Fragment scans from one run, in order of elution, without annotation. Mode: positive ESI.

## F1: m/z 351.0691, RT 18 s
peak(143.019, 4);
peak(155.020, 6);
peak(157.034, 5);
peak(164.921, 5);
peak(170.997, 7);
peak(173.030, 4);
peak(175.046, 3);
peak(180.895, 6);
peak(189.007, 14);
peak(189.021, 9);
peak(196.869, 10);
peak(199.991, 5);
peak(200.041, 6);
peak(207.031, 7);
peak(208.013, 4);
peak(213.007, 9);
peak(213.025, 4);
peak(230.053, 4);
peak(231.036, 17);
peak(231.054, 10);
peak(243.053, 8);
peak(351.070, 100)

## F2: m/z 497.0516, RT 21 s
peak(136.931, 3);
peak(154.942, 3);
peak(158.997, 3);
peak(170.996, 5);
peak(172.952, 6);
peak(177.008, 2);
peak(189.007, 5);
peak(196.953, 12);
peak(201.007, 2);
peak(214.964, 37);
peak(219.018, 2);
peak(226.964, 9);
peak(232.973, 5);
peak(238.954, 2);
peak(244.973, 16);
peak(256.969, 4);
peak(274.975, 7);
peak(298.974, 2);
peak(316.989, 100);
peak(334.996, 77);
peak(358.013, 6);
peak(497.047, 2)

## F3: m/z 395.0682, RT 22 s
peak(119.019, 15);
peak(145.035, 12);
peak(159.051, 11);
peak(161.029, 12);
peak(169.035, 53);
peak(171.051, 12);
peak(173.030, 13);
peak(181.035, 16);
peak(187.045, 57);
peak(189.024, 10);
peak(199.045, 30);
peak(213.025, 12);
peak(225.025, 12);
peak(231.035, 29);
peak(243.035, 15);
peak(257.014, 11);
peak(275.026, 100);
peak(283.982, 10);
peak(287.025, 47);
peak(293.035, 20);
peak(301.988, 10);
peak(305.035, 10)

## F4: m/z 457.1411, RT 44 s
peak(183.086, 5);
peak(199.065, 8);
peak(217.075, 17);
peak(279.019, 6);
peak(297.032, 100);
peak(315.042, 63);
peak(354.328, 6);
peak(377.838, 6);
peak(403.805, 6)

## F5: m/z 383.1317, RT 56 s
peak(56.038, 5);
peak(70.066, 5);
peak(90.981, 5);
peak(102.866, 5);
peak(164.921, 5);
peak(185.042, 15);
peak(220.071, 14);
peak(221.042, 8);
peak(221.079, 13);
peak(343.402, 6);
peak(383.132, 100)

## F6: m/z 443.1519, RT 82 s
peak(91.903, 9);
peak(186.817, 6);
peak(206.056, 14);
peak(221.854, 6);
peak(289.935, 6);
peak(299.120, 6);
peak(328.998, 13);
peak(443.152, 100)

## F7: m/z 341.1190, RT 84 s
peak(324.218, 6);
peak(341.119, 100)

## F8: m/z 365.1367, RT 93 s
peak(69.990, 4);
peak(140.990, 5);
peak(165.166, 5);
peak(316.990, 5);
peak(347.168, 19);
peak(365.136, 100)

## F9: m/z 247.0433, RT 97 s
peak(69.029, 5);
peak(86.097, 6);
peak(119.987, 6);
peak(132.029, 8);
peak(145.139, 7);
peak(180.213, 6);
peak(183.031, 9);
peak(183.046, 20);
peak(198.954, 7);
peak(201.129, 7);
peak(247.044, 100)

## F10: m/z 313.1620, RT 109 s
peak(145.926, 4);
peak(251.140, 13);
peak(269.148, 11);
peak(290.121, 5);
peak(295.153, 5);
peak(313.165, 100)

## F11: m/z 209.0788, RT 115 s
peak(91.054, 1);
peak(93.070, 1);
peak(95.049, 1);
peak(121.065, 2);
peak(123.081, 1);
peak(125.060, 1);
peak(136.052, 2);
peak(149.060, 1);
peak(149.097, 2);
peak(151.076, 4);
peak(163.039, 3);
peak(163.112, 1);
peak(166.063, 13);
peak(167.107, 1);
peak(177.055, 1);
peak(178.063, 39);
peak(179.034, 6);
peak(179.071, 1);
peak(181.086, 10);
peak(194.058, 30);
peak(203.939, 2);
peak(209.079, 100)

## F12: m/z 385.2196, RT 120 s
peak(63.922, 5);
peak(75.048, 6);
peak(87.942, 5);
peak(167.071, 23);
peak(183.932, 6);
peak(237.027, 9);
peak(287.046, 6);
peak(358.676, 7);
peak(367.211, 13);
peak(385.221, 100)

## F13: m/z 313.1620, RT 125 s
peak(70.065, 4);
peak(74.896, 4);
peak(76.110, 3);
peak(91.904, 5);
peak(136.076, 7);
peak(181.050, 9);
peak(197.081, 4);
peak(201.043, 12);
peak(223.085, 4);
peak(223.949, 4);
peak(295.152, 5);
peak(313.162, 100)

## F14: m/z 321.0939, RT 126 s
peak(84.045, 1);
peak(85.011, 16);
peak(99.026, 37);
peak(127.022, 3);
peak(129.066, 2);
peak(130.050, 3);
peak(133.014, 21);
peak(145.032, 9);
peak(147.030, 12);
peak(147.077, 5);
peak(175.025, 100);
peak(321.094, 3)

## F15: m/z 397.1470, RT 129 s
peak(57.963, 3);
peak(70.065, 5);
peak(93.004, 5);
peak(183.799, 5);
peak(210.780, 5);
peak(233.116, 5);
peak(234.088, 6);
peak(235.094, 13);
peak(276.167, 5);
peak(397.147, 100)

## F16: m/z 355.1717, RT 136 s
peak(70.066, 4);
peak(123.043, 3);
peak(337.163, 13);
peak(355.174, 100)

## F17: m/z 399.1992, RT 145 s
peak(70.066, 4);
peak(181.050, 11);
peak(234.147, 4);
peak(267.154, 5);
peak(312.299, 4);
peak(339.191, 6);
peak(381.189, 7);
peak(399.198, 100)

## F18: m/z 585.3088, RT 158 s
peak(91.902, 8);
peak(181.050, 10);
peak(319.010, 7);
peak(390.966, 7);
peak(460.374, 7);
peak(513.258, 7);
peak(567.301, 34);
peak(585.310, 100)

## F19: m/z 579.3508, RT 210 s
peak(51.959, 4);
peak(67.054, 5);
peak(79.055, 10);
peak(81.034, 9);
peak(83.049, 9);
peak(89.060, 15);
peak(253.823, 7);
peak(333.411, 7);
peak(379.216, 6);
peak(405.829, 7);
peak(463.267, 11);
peak(579.352, 100)

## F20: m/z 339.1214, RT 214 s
peak(71.049, 7);
peak(81.070, 7);
peak(93.070, 6);
peak(95.049, 5);
peak(95.085, 6);
peak(99.044, 10);
peak(107.086, 12);
peak(109.065, 6);
peak(109.101, 7);
peak(111.081, 5);
peak(125.096, 7);
peak(127.112, 7);
peak(133.101, 5);
peak(137.059, 5);
peak(137.096, 6);
peak(153.092, 11);
peak(157.101, 5);
peak(275.164, 5);
peak(303.159, 7);
peak(303.195, 9);
peak(321.168, 7);
peak(339.121, 100)

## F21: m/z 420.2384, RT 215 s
peak(71.049, 6);
peak(97.102, 4);
peak(107.086, 7);
peak(125.096, 12);
peak(132.044, 35);
peak(134.060, 8);
peak(137.096, 6);
peak(143.107, 29);
peak(150.055, 15);
peak(162.055, 19);
peak(164.071, 59);
peak(194.081, 5);
peak(228.103, 8);
peak(244.098, 4);
peak(248.165, 11);
peak(294.147, 6);
peak(346.203, 15);
peak(366.207, 11);
peak(370.202, 5);
peak(384.216, 11);
peak(402.228, 27);
peak(420.242, 100)

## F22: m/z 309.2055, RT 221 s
peak(69.034, 4);
peak(71.086, 7);
peak(73.029, 4);
peak(81.070, 4);
peak(85.029, 5);
peak(93.070, 6);
peak(95.049, 4);
peak(95.085, 4);
peak(99.044, 6);
peak(99.081, 9);
peak(105.070, 4);
peak(107.086, 6);
peak(109.065, 6);
peak(121.101, 7);
peak(123.080, 4);
peak(125.096, 6);
peak(149.096, 4);
peak(163.111, 4);
peak(223.096, 5);
peak(273.186, 6);
peak(291.195, 13);
peak(309.203, 100)

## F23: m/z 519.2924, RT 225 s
peak(69.034, 8);
peak(76.951, 7);
peak(81.070, 7);
peak(95.049, 11);
peak(97.065, 8);
peak(105.070, 8);
peak(107.086, 12);
peak(109.065, 16);
peak(119.085, 8);
peak(125.096, 12);
peak(127.111, 10);
peak(133.086, 9);
peak(133.101, 9);
peak(135.080, 8);
peak(137.096, 8);
peak(143.108, 9);
peak(149.096, 9);
peak(164.935, 7);
peak(273.147, 8);
peak(285.186, 7);
peak(403.210, 10);
peak(519.289, 100)

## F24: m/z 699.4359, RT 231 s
peak(73.029, 2);
peak(79.054, 2);
peak(81.034, 3);
peak(83.049, 2);
peak(89.060, 3);
peak(93.070, 2);
peak(95.086, 2);
peak(133.086, 2);
peak(133.102, 2);
peak(229.075, 14);
peak(247.086, 7);
peak(251.096, 2);
peak(257.070, 2);
peak(269.106, 7);
peak(287.117, 3);
peak(333.173, 7);
peak(351.184, 10);
peak(369.195, 100);
peak(370.200, 2);
peak(387.155, 2);
peak(387.206, 28);
peak(410.221, 2)

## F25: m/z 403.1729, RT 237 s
peak(81.070, 4);
peak(93.070, 5);
peak(95.049, 3);
peak(99.044, 6);
peak(99.081, 7);
peak(107.086, 4);
peak(109.101, 3);
peak(125.097, 7);
peak(135.063, 3);
peak(147.081, 4);
peak(149.060, 4);
peak(163.112, 5);
peak(167.107, 4);
peak(233.079, 4);
peak(247.095, 5);
peak(270.129, 4);
peak(287.128, 5);
peak(380.281, 4);
peak(403.167, 100)

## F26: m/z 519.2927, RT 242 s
peak(71.050, 5);
peak(81.070, 5);
peak(83.049, 10);
peak(89.060, 5);
peak(93.070, 9);
peak(95.049, 9);
peak(97.065, 6);
peak(105.070, 5);
peak(117.070, 7);
peak(119.086, 5);
peak(121.065, 6);
peak(123.081, 9);
peak(125.096, 10);
peak(149.096, 10);
peak(161.097, 5);
peak(202.131, 11);
peak(293.138, 6);
peak(363.215, 7);
peak(403.210, 8);
peak(430.405, 6);
peak(447.293, 9);
peak(519.288, 100)

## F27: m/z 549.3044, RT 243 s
peak(59.050, 42);
peak(89.060, 35);
peak(95.049, 42);
peak(109.065, 40);
peak(123.041, 60);
peak(125.096, 40);
peak(149.058, 60);
peak(151.074, 64);
peak(163.073, 56);
peak(177.090, 59);
peak(194.091, 51);
peak(200.832, 43);
peak(207.099, 53);
peak(333.167, 100);
peak(335.183, 70);
peak(407.198, 50)

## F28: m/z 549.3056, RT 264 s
peak(56.065, 35);
peak(89.060, 39);
peak(93.070, 37);
peak(95.049, 60);
peak(95.085, 61);
peak(97.064, 35);
peak(107.086, 47);
peak(119.085, 59);
peak(123.041, 84);
peak(207.099, 46);
peak(209.116, 38);
peak(249.111, 45);
peak(333.166, 52);
peak(340.992, 50);
peak(446.989, 43);
peak(549.313, 100)

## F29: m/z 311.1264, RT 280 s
peak(57.070, 4);
peak(67.055, 3);
peak(69.070, 3);
peak(81.070, 3);
peak(93.070, 2);
peak(95.086, 3);
peak(99.080, 3);
peak(107.085, 3);
peak(109.101, 3);
peak(119.085, 2);
peak(121.101, 3);
peak(125.096, 3);
peak(142.939, 100);
peak(143.010, 5);
peak(152.995, 13);
peak(156.012, 3);
peak(156.077, 3);
peak(162.979, 12);
peak(180.990, 41);
peak(275.201, 4);
peak(293.211, 9);
peak(311.127, 90)

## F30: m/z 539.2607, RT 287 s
peak(59.050, 2);
peak(81.070, 1);
peak(89.060, 1);
peak(93.070, 2);
peak(105.070, 86);
peak(107.085, 2);
peak(109.101, 3);
peak(125.096, 2);
peak(137.096, 2);
peak(149.036, 1);
peak(161.133, 1);
peak(169.042, 2);
peak(175.052, 2);
peak(187.052, 100);
peak(205.063, 3);
peak(243.115, 27);
peak(261.125, 1);
peak(265.083, 1);
peak(299.177, 17);
peak(307.094, 2);
peak(309.130, 1);
peak(363.155, 2)

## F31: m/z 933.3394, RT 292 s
peak(105.034, 14);
peak(149.060, 73);
peak(179.002, 7);
peak(190.953, 2);
peak(197.012, 62);
peak(215.023, 34);
peak(223.029, 12);
peak(241.038, 5);
peak(249.044, 3);
peak(267.054, 45);
peak(285.065, 16);
peak(327.054, 26);
peak(345.065, 8);
peak(347.012, 8);
peak(371.081, 59);
peak(389.091, 9);
peak(451.037, 64);
peak(469.047, 49);
peak(619.225, 100);
peak(620.228, 5);
peak(632.226, 2);
peak(780.640, 3)

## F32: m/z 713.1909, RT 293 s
peak(95.049, 2);
peak(105.034, 5);
peak(125.096, 2);
peak(149.060, 31);
peak(175.861, 2);
peak(179.002, 5);
peak(197.012, 32);
peak(205.006, 2);
peak(215.023, 14);
peak(227.131, 2);
peak(267.055, 18);
peak(268.066, 2);
peak(285.064, 7);
peak(371.080, 21);
peak(389.092, 3);
peak(399.075, 100);
peak(417.086, 9);
peak(605.902, 2);
peak(646.972, 2)

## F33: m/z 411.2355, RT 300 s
peak(65.950, 5);
peak(70.065, 8);
peak(81.070, 9);
peak(91.902, 5);
peak(91.907, 10);
peak(95.086, 9);
peak(97.101, 6);
peak(107.086, 8);
peak(109.065, 5);
peak(109.102, 5);
peak(113.096, 5);
peak(119.086, 5);
peak(123.117, 5);
peak(133.102, 5);
peak(135.117, 7);
peak(145.101, 6);
peak(158.092, 5);
peak(361.933, 4);
peak(370.068, 5);
peak(388.079, 4);
peak(406.166, 6);
peak(411.235, 100)

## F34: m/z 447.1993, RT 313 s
peak(71.086, 1);
peak(81.070, 2);
peak(95.085, 1);
peak(97.101, 1);
peak(105.034, 1);
peak(107.086, 2);
peak(109.101, 1);
peak(119.086, 1);
peak(133.102, 1);
peak(137.132, 1);
peak(210.269, 1);
peak(277.008, 2);
peak(326.306, 1);
peak(365.143, 7);
peak(383.158, 4);
peak(392.161, 2);
peak(401.167, 60);
peak(419.178, 100);
peak(424.183, 4);
peak(429.299, 1);
peak(437.188, 15);
peak(442.194, 8)

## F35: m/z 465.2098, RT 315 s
peak(57.070, 4);
peak(71.086, 5);
peak(72.884, 3);
peak(89.060, 6);
peak(93.070, 4);
peak(95.086, 4);
peak(109.101, 5);
peak(125.097, 4);
peak(131.086, 3);
peak(135.117, 3);
peak(149.060, 7);
peak(180.183, 3);
peak(227.778, 3);
peak(230.268, 3);
peak(385.293, 100);
peak(401.167, 13);
peak(419.178, 42);
peak(437.192, 7);
peak(442.198, 6)

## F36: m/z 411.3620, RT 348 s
peak(69.070, 9);
peak(71.086, 8);
peak(81.070, 23);
peak(83.086, 7);
peak(93.070, 6);
peak(95.086, 19);
peak(107.086, 12);
peak(109.101, 14);
peak(121.101, 10);
peak(123.117, 8);
peak(130.050, 6);
peak(133.101, 7);
peak(135.117, 11);
peak(145.101, 8);
peak(147.117, 8);
peak(157.101, 9);
peak(159.117, 10);
peak(171.117, 6);
peak(173.133, 7);
peak(324.282, 8);
peak(393.353, 12);
peak(411.365, 100)

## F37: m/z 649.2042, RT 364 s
peak(57.071, 3);
peak(59.050, 4);
peak(60.035, 3);
peak(91.903, 7);
peak(104.137, 4);
peak(105.034, 50);
peak(114.136, 4);
peak(147.044, 4);
peak(149.060, 100);
peak(215.275, 4);
peak(264.250, 4);
peak(392.765, 5);
peak(426.259, 5);
peak(448.661, 5);
peak(582.393, 5);
peak(649.200, 21)

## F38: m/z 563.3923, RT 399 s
peak(57.070, 2);
peak(69.070, 1);
peak(91.903, 1);
peak(91.908, 1);
peak(124.050, 22);
peak(148.086, 3);
peak(149.060, 1);
peak(163.073, 3);
peak(165.089, 27);
peak(207.100, 28);
peak(207.136, 100);
peak(208.108, 9);
peak(221.115, 21);
peak(249.147, 17);
peak(251.126, 23);
peak(266.149, 7);
peak(267.157, 21);
peak(337.236, 10);
peak(349.233, 2);
peak(365.270, 2);
peak(401.974, 2);
peak(563.391, 6)

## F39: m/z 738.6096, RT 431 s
peak(55.055, 12);
peak(73.065, 100);
peak(91.904, 1);
peak(145.122, 15)

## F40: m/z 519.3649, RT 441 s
peak(71.082, 4);
peak(77.917, 5);
peak(155.124, 5);
peak(211.094, 36);
peak(225.110, 100);
peak(232.987, 6);
peak(409.188, 6);
peak(519.365, 14)

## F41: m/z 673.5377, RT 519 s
peak(82.028, 5);
peak(91.903, 10);
peak(94.990, 6);
peak(102.990, 5);
peak(134.047, 5);
peak(335.219, 40);
peak(395.241, 100);
peak(673.535, 20)

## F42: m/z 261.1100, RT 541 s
peak(91.905, 19);
peak(110.965, 10);
peak(132.024, 7);
peak(261.109, 100)

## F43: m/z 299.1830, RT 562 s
peak(91.905, 6);
peak(159.129, 5);
peak(160.186, 5);
peak(172.129, 5);
peak(253.178, 13);
peak(299.184, 100)

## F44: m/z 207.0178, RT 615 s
peak(74.938, 1);
peak(84.946, 1);
peak(102.956, 1);
peak(115.964, 100);
peak(116.972, 5);
peak(133.975, 44);
peak(138.980, 2);
peak(142.975, 1);
peak(156.991, 7);
peak(165.991, 9);
peak(184.002, 17);
peak(207.018, 1)

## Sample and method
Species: Homo sapiens
Instrument: Q Exactive
Sample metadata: clinical group: Staphylococcus aureus device infection; method: C18 reverse phase, positive ESI, Q Exactive; material: skin swab; time: day 1; treatment: bacteriophage therapy with antibiotics; extract: ethanol-water (1:1)
Data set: Bacteriophage
